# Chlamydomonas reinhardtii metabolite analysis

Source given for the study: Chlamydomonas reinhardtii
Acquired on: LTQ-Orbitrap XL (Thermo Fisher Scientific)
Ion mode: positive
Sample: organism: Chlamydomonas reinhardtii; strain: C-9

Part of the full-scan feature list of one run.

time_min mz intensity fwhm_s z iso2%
39.88 1123.6144 3.9e4 85 1 -
39.88 1354.2551 3.6e4 16 - -
39.88 352.1239 3.6e4 17 - -
39.88 546.2786 3.5e4 19 - -
39.88 343.9585 3.4e4 36 - -
39.88 305.0953 3.3e4 32 - -
39.88 1113.1830 3.3e4 17 - -
39.88 1185.6482 3.1e4 14 - -
39.92 881.3815 3.4e4 39 - -
39.96 1129.1059 3.7e4 40 - -
39.96 886.8866 3.2e4 25 - -
40.22 1123.7208 5.9e4 44 - -
40.22 1136.5338 3.6e4 78 - -
40.22 416.1991 3.3e4 25 - -
40.22 609.3183 3.2e4 60 - -
40.26 377.0412 1.4e5 22 - -
40.26 810.9892 4.3e4 38 - -
40.26 819.9015 3.7e4 22 1 -
40.30 310.0059 8.3e4 78 - -
40.30 420.6897 5.6e4 17 - -
40.30 312.0037 5.2e4 48 - -
40.30 816.1575 5.2e4 15 - -
40.30 1197.5895 3.6e4 18 - -
40.33 554.5991 4.0e4 34 - -
40.33 1449.1191 3.4e4 24 - -
40.37 563.3393 9.9e4 31 - -
40.37 810.4645 8.0e4 65 - -
40.52 609.2631 1.1e5 38 - -
40.52 609.2998 1.0e5 30 1 -
40.52 309.9905 7.0e4 31 - -
40.52 811.3711 6.3e4 33 - -
40.52 810.3463 5.3e4 11 1 -
40.52 235.1759 4.4e4 28 - -
40.52 1124.6282 4.3e4 17 - -
40.52 1124.7412 3.3e4 58 - -
40.52 545.9436 3.3e4 53 - -
40.56 612.8187 7.6e4 12 - -
40.56 1911.6045 7.5e4 14 1 -
40.56 307.9929 6.6e4 143 - -
40.56 802.9028 6.4e4 24 - -
40.56 839.9282 5.4e4 33 - -
40.56 498.2479 5.1e4 30 - -
40.56 563.8396 4.5e4 22 - -
40.56 1291.3056 4.5e4 7 - -
40.56 746.3853 4.0e4 9 - -
40.56 457.2134 3.6e4 27 - -
40.56 608.2674 3.6e4 19 - -
40.56 308.9976 3.6e4 73 - -
40.56 885.4348 3.4e4 33 2 -
40.56 1332.5505 3.2e4 82 - -
40.59 412.2049 7.7e4 9 - -
40.59 810.9757 4.5e4 68 - -
40.59 1225.5789 3.4e4 28 - -
40.59 921.1597 3.3e4 30 - -
40.63 809.4091 1.0e5 10 - -
40.64 420.9405 4.4e4 21 - -
40.64 886.3848 3.9e4 19 - -
40.64 575.2503 3.7e4 35 - -
40.64 1238.5645 3.6e4 69 - -
40.68 810.4841 7.7e4 28 2 -
40.68 609.3266 4.4e4 22 - -
40.68 308.0170 3.3e4 24 - -
40.68 811.3521 3.2e4 16 - -
40.73 609.2350 4.7e4 33 - -
40.73 810.5205 4.0e4 31 3 -
40.73 494.9081 3.4e4 49 - -
40.76 811.3902 8.2e4 28 - -
40.76 894.4461 5.5e4 15 - -
40.76 1082.2213 5.5e4 44 - -
40.76 610.2680 5.0e4 42 - -
40.76 310.9949 3.5e4 126 - -
40.76 881.8818 3.4e4 33 - -
40.88 811.8927 3.7e4 25 - -
41.03 891.9418 5.9e4 29 - -
41.03 424.9349 5.3e4 23 - -
41.03 1331.5471 4.7e4 65 - -
41.03 1336.8722 4.0e4 32 - -
41.03 811.9435 3.4e4 22 - -
41.10 415.9498 1.5e5 27 - -
41.10 810.3397 1.3e5 13 2 -
41.10 310.0062 1.1e5 39 - -
41.10 1087.5445 9.4e4 23 - -
41.10 1363.7684 8.6e4 9 - -
41.10 307.9919 8.6e4 15 - -
41.10 810.4946 8.3e4 56 - -
41.10 742.6981 8.0e4 11 - -
41.10 810.3486 7.6e4 36 2 -
41.10 605.3188 6.9e4 20 - -
41.10 613.3205 6.9e4 25 - -
41.10 535.9391 6.9e4 16 - -
41.10 451.5532 6.3e4 18 - -
41.10 609.2305 6.0e4 31 - -
41.10 1120.5334 5.9e4 25 - -
41.10 1088.8806 5.6e4 63 - -
41.10 307.9828 4.9e4 27 - -
41.10 810.8020 4.9e4 13 - -
41.10 309.9806 4.7e4 18 - -
41.10 839.8908 4.6e4 29 - -
41.10 743.3670 4.4e4 29 - -
41.10 274.0397 4.3e4 13 - -
41.10 870.3864 4.2e4 27 - -
41.10 352.1238 4.1e4 11 - -
41.10 610.3037 3.9e4 54 - -
41.10 881.3816 3.9e4 16 - -
41.10 613.2917 3.9e4 13 - -
41.10 889.8653 3.9e4 44 - -
41.10 1893.1150 3.8e4 18 - -
41.10 396.1986 3.7e4 16 - -
41.10 211.0713 3.4e4 25 - -
41.10 680.3224 3.3e4 20 - -
41.14 235.1743 3.5e4 43 - -
41.21 310.0062 8.8e4 22 - -
41.21 549.2695 7.3e4 16 - -
41.25 810.9712 9.8e4 27 - -
41.25 461.2191 6.9e4 11 - -
41.25 1240.5396 6.5e4 9 - -
41.25 816.1575 5.9e4 14 - -
41.25 572.5789 5.5e4 11 - -
41.25 1224.6812 5.4e4 55 - -
41.25 312.0038 5.1e4 20 - -
41.25 491.2564 4.9e4 52 3 -
41.25 1430.1803 4.5e4 20 - -
41.25 406.9467 4.3e4 20 - -
41.25 491.3355 4.1e4 69 - -
41.25 810.5203 3.9e4 56 - -
41.25 864.3636 3.8e4 38 - -
41.25 272.1912 3.7e4 38 - -
41.25 341.9614 3.4e4 56 - -
41.25 198.7677 3.3e4 16 - -
41.25 889.8950 3.3e4 104 - -
41.25 327.1788 3.3e4 52 - -
41.25 802.4028 3.3e4 13 - -
41.29 1665.8987 3.7e4 40 - -
41.29 504.5741 3.4e4 29 - -
41.29 398.0195 3.3e4 36 - -
41.40 1123.6029 3.2e4 9 - -
41.44 308.0064 6.9e4 23 - -
41.47 810.4427 2.0e5 122 - -
41.47 498.9133 4.3e4 36 - -
41.47 1124.7237 3.4e4 132 - -
41.51 563.3397 1.6e5 25 - -
41.51 411.9538 1.2e5 40 - -
41.51 810.3649 8.0e4 25 - -
41.51 1239.5366 7.4e4 18 - -
41.51 1620.4914 7.0e4 29 - -
41.51 460.8847 6.3e4 22 - -
41.51 819.9142 6.1e4 47 - -
41.51 1088.5469 5.8e4 18 - -
41.51 1082.2214 5.2e4 38 - -
41.51 811.0250 4.2e4 77 - -
41.51 810.5338 4.0e4 45 2 -
41.51 258.1657 3.2e4 54 - -
41.55 1197.2558 8.3e4 11 - -
41.55 810.8474 6.3e4 34 - -
41.55 831.4032 6.1e4 30 - -
41.55 1127.5483 5.5e4 16 - -
41.55 609.2360 4.6e4 34 - -
41.55 609.3302 4.1e4 36 - -
41.55 368.1273 4.0e4 20 - -
41.55 864.8651 3.4e4 20 - -
41.55 816.6582 3.3e4 40 - -
41.66 819.9014 5.4e4 38 - -
41.70 921.1601 4.5e4 25 - -
41.88 809.4126 1.7e5 8 2 -
41.88 610.2597 1.1e5 11 - -
